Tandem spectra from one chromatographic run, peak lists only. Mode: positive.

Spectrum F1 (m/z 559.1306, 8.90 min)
559.132   999
559.418   69
559.512   31

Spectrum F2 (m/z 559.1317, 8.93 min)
559.131   999
559.416   33

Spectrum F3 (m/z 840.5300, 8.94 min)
184.073   999
782.565   751
655.566   424
656.570   290
146.981   251
783.570   234
723.494   227
599.496   148
185.076   137
840.536   117
724.496   107
837.668   104
837.631   102
577.514   81

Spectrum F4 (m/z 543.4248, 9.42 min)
543.422   999
200.951   101

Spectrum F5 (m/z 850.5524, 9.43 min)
782.569   999
783.570   529
146.982   375
723.491   369
599.499   240
724.493   156
577.523   153
784.575   149
600.503   92
578.523   84
725.496   75
86.097   63
239.237   53

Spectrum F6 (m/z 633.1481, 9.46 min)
633.152   999

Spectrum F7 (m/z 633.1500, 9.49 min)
633.150   999
357.066   9
356.070   8
285.012   7
223.061   6

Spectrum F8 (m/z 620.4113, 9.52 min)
540.004   999
620.411   963
558.014   427
477.988   364
455.987   211
393.970   203
475.995   190
541.008   151
413.976   106
331.954   103
457.987   96
351.959   87
373.961   74
415.972   70

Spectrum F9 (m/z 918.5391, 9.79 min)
782.569   999
783.568   401
723.492   242
599.500   167
724.493   116
146.982   113
784.572   93
577.517   70
305.977   69
600.500   66
723.444   55

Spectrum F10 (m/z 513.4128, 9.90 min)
513.412   999
184.889   66
511.387   43

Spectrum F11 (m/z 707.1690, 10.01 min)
707.168   999
706.985   27
706.489   23

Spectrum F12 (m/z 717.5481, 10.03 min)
717.549   999
575.502   54
715.528   50

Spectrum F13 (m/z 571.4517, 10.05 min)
571.456   999
184.890   100
569.438   73
346.784   57
569.323   57

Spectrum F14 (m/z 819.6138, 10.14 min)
819.617   999
184.073   702
758.524   133
757.516   117
146.983   107
817.587   107
185.079   88
816.589   78
816.544   72
198.971   55
86.097   45

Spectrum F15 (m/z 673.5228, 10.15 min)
673.523   999
200.953   58
671.510   50
446.719   39

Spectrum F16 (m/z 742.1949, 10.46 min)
299.062   999
359.027   500
184.074   414
300.062   288
239.095   270
149.045   261
355.067   247
281.051   231
225.045   198
360.031   193
415.038   186
167.055   175
301.061   169
341.017   129

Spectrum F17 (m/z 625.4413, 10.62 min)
622.029   999
623.029   181
540.006   159
625.443   139
477.985   68
393.969   44
475.996   37
455.987   32
558.017   30
226.956   28
352.800   28
284.817   21

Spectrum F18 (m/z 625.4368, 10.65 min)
622.028   999
623.031   249
540.008   156
625.442   137
558.014   75
158.963   64
477.991   54
455.992   31
351.960   28
559.012   28
284.814   26
415.971   24
332.942   22
184.888   20

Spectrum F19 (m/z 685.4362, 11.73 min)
685.436   999
317.878   6

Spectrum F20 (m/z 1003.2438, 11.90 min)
1003.246   999
226.949   79
356.072   44
359.024   39
216.927   37

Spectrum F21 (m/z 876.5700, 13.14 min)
808.582   999
809.586   494
749.508   228
625.517   223
146.983   214
750.514   160
810.588   136
626.523   93
603.537   81
751.514   61
158.963   55
226.947   47
604.544   34
336.926   32

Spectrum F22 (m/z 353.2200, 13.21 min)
230.140   999
148.088   555
124.085   108
231.141   100
149.092   48

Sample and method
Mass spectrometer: maXis
Method: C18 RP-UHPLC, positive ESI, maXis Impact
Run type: blank
Dataset: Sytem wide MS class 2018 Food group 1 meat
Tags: meat, food, GFOP
Accession: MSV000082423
